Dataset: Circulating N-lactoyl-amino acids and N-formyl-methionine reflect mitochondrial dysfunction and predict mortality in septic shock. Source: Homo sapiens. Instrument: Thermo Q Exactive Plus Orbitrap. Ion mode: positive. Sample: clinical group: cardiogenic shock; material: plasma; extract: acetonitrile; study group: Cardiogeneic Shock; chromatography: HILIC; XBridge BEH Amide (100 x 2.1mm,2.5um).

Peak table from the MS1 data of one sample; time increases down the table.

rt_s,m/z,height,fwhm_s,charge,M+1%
84,83.049,9.6e5,5,-,-
84,120.056,5.2e5,5,-,-
84,126.066,5.1e5,5,-,-
84,97.040,2.1e5,6,-,-
86,151.111,3.8e5,5,-,-
87,279.159,4.9e5,6,-,-
87,93.070,3.8e5,6,-,-
87,115.075,2.6e5,7,-,-
87,141.091,1.8e5,7,-,-
87,138.091,8.1e4,7,-,-
88,81.070,1.1e6,5,-,-
88,172.133,7.5e5,4,-,-
88,142.123,6.6e5,7,-,-
88,816.589,4.9e5,5,1,48
88,130.086,4.8e5,5,-,-
88,161.096,3.6e5,6,-,-
88,299.138,3.5e5,5,-,-
88,83.085,3.1e5,5,-,-
88,118.065,2.8e5,8,-,-
88,155.106,2.5e5,7,-,-
88,313.143,2.3e5,11,-,-
88,123.117,2.3e5,9,-,-
88,89.615,2.2e5,8,-,-
88,856.581,1.9e5,5,-,-
88,98.984,1.7e5,7,-,-
88,300.134,1.6e5,33,-,-
88,128.107,1.5e5,9,-,-
88,104.071,6.3e4,7,-,-
89,790.573,1.1e6,6,1,54
89,820.619,1.0e6,7,1,49
89,830.566,7.1e5,6,1,51
89,198.128,5.3e5,5,-,-
89,207.101,4.6e5,5,-,-
89,860.616,3.1e5,8,-,-
89,764.557,2.5e5,5,-,-
89,131.107,2.1e5,9,-,-
89,227.164,2.0e5,5,-,-
89,92.507,1.8e5,5,-,-
89,374.305,1.6e5,7,-,-
89,209.153,1.5e5,8,-,-
89,166.144,1.3e5,7,-,-
89,356.294,1.2e5,7,-,-
89,155.143,1.0e5,6,-,-
90,804.553,1.1e6,6,1,51
90,363.216,9.5e5,7,1,24
90,92.731,8.9e5,5,-,-
90,820.583,6.9e5,6,1,62
90,87.173,6.7e5,6,-,-
90,89.952,6.4e5,6,-,-
90,822.634,6.2e5,7,1,61
90,125.000,5.6e5,4,-,-
90,748.526,5.2e5,7,1,29
90,137.071,5.0e5,5,-,-
90,92.843,4.6e5,4,-,-
90,840.621,4.0e5,14,1,44
90,90.288,3.5e5,6,-,-
90,88.288,3.4e5,6,-,-
90,325.248,3.0e5,6,-,-
90,774.541,2.3e5,5,-,-
90,776.558,2.2e5,6,-,-
90,778.536,2.1e5,6,-,-
90,824.614,1.9e5,8,1,62
90,848.651,1.8e5,8,-,-
90,88.399,1.5e5,5,-,-
90,195.890,1.5e5,6,-,-
90,92.955,1.4e5,6,-,-
90,251.185,1.3e5,5,-,-
90,88.507,1.3e5,5,-,-
90,202.647,1.1e5,6,-,-
91,792.552,7.5e5,7,1,49
91,750.543,4.0e5,8,1,56
91,86.726,3.9e5,6,-,-
91,752.558,3.7e5,9,1,45
91,195.639,3.2e5,8,-,-
91,279.134,2.0e5,6,-,-
91,778.573,1.6e5,6,-,-
91,850.667,1.3e5,6,-,-
91,257.149,1.2e5,5,-,-
93,98.984,7.1e5,8,-,-
93,754.538,5.4e5,8,1,43
93,87.286,4.7e5,7,-,-
93,790.537,2.2e5,7,1,68
93,122.096,1.4e5,9,-,-
94,137.071,8.6e5,28,-,-
94,84.282,8.4e5,5,-,-
94,125.000,7.6e5,12,-,-
94,87.510,7.6e5,8,-,-
94,766.536,6.3e5,8,1,60
94,152.070,6.0e5,8,-,-
94,84.060,4.4e5,7,-,-
94,724.526,3.9e5,6,1,38
94,189.639,3.1e5,8,-,-
94,86.948,2.9e5,5,-,-
94,86.096,2.9e5,7,-,-
94,392.316,2.5e5,7,-,-
94,84.171,1.8e5,5,-,-
95,740.522,1.0e6,7,1,53
95,746.604,8.2e5,8,1,49
95,130.065,7.4e5,6,-,-
95,482.175,4.9e5,6,-,-
95,84.730,4.8e5,7,-,-
95,135.101,4.4e5,9,-,-
95,81.393,3.5e5,7,-,-
95,718.573,3.2e5,6,1,44
95,211.144,2.7e5,7,-,-
95,431.315,2.7e5,5,-,-
95,772.547,2.7e5,7,-,-
95,139.075,2.7e5,5,-,-
95,72.081,1.9e5,73,-,-
95,90.091,1.9e5,13,-,-
95,87.622,1.7e5,8,-,-
95,191.081,1.6e5,8,-,-
95,81.504,1.4e5,5,-,-
95,190.143,1.4e5,9,-,-
95,189.890,1.1e5,6,-,-
96,758.626,1.1e6,9,1,49
96,716.522,9.8e5,6,1,37
96,774.598,7.6e5,8,1,46
96,706.537,6.5e5,6,1,41
96,159.101,4.6e5,5,-,-
96,718.536,4.4e5,6,1,51
96,816.620,4.3e5,14,1,44
96,84.394,3.6e5,5,-,-
96,193.143,3.6e5,5,-,-
96,326.378,3.1e5,5,-,-
96,239.164,2.5e5,5,-,-
96,798.562,2.4e5,6,-,-
96,194.138,2.2e5,5,-,-
96,799.567,2.0e5,6,-,-
96,704.522,2.0e5,6,-,-
96,203.081,1.9e5,6,-,-
96,177.112,1.9e5,5,-,-
96,815.629,1.9e5,11,-,-
96,720.586,1.8e5,6,-,-
96,329.232,1.7e5,5,-,-
96,158.060,1.5e5,11,-,-
96,842.633,8.1e4,14,-,-
97,428.374,1.0e6,5,1,30
97,727.574,1.0e6,5,1,43
97,149.023,9.4e5,6,-,-
97,354.029,9.1e5,5,-,-
97,396.310,8.4e5,5,-,-
97,466.298,7.1e5,5,1,27
97,776.579,6.4e5,6,1,40
97,673.527,6.3e5,5,1,30
97,356.026,6.1e5,5,-,-
97,783.633,5.7e5,13,-,-
97,774.563,5.6e5,6,1,56
97,422.326,5.3e5,4,-,-
97,755.605,4.9e5,5,1,45
97,807.630,4.8e5,5,-,-
97,598.186,4.8e5,5,-,-
97,636.010,4.7e5,5,-,-
97,298.347,4.4e5,5,-,-
97,717.587,3.9e5,5,-,-
97,279.159,3.8e5,6,-,-
97,256.299,3.5e5,5,-,-
97,591.317,3.2e5,5,-,-
97,848.555,3.0e5,4,-,-
97,615.741,2.9e5,6,3,126
97,715.574,2.9e5,5,-,-
97,805.620,2.9e5,5,-,-
97,601.066,2.6e5,5,3,87
97,454.389,2.5e5,4,-,-
97,645.427,2.4e5,8,-,-
97,826.542,2.3e5,5,2,59
97,78.061,2.3e5,5,-,-
97,753.589,2.3e5,5,-,-
97,781.619,2.3e5,5,-,-
97,870.568,1.9e5,6,2,61
97,687.542,1.9e5,5,-,-
97,725.557,1.8e5,5,-,-
97,309.206,1.6e5,4,-,-
97,887.564,1.6e5,5,-,-
97,358.243,1.5e5,6,-,-
97,572.050,1.4e5,5,-,-
97,804.526,1.4e5,5,-,-
97,717.555,1.4e5,6,-,-
97,165.112,1.4e5,5,-,-
97,313.237,1.3e5,8,-,-
97,125.096,1.3e5,11,-,-
97,414.357,1.2e5,5,-,-
97,180.102,1.1e5,7,-,-
97,615.070,1.0e5,7,-,-
97,779.604,9.8e4,5,-,-
98,757.621,1.1e6,7,-,-
98,785.650,1.1e6,7,1,49
98,813.681,8.1e5,8,1,50
98,500.304,6.1e5,6,1,36
98,809.650,5.8e5,6,-,-
98,517.330,5.5e5,6,-,-
98,464.282,4.3e5,7,-,-
98,904.589,4.2e5,5,1,71
98,627.534,3.5e5,5,-,-
98,482.293,3.4e5,5,-,-
98,78.285,3.0e5,5,-,-
98,630.417,2.7e5,5,-,-
98,81.064,2.3e5,5,-,-
98,631.086,2.1e5,6,-,-
98,586.391,2.1e5,6,3,113
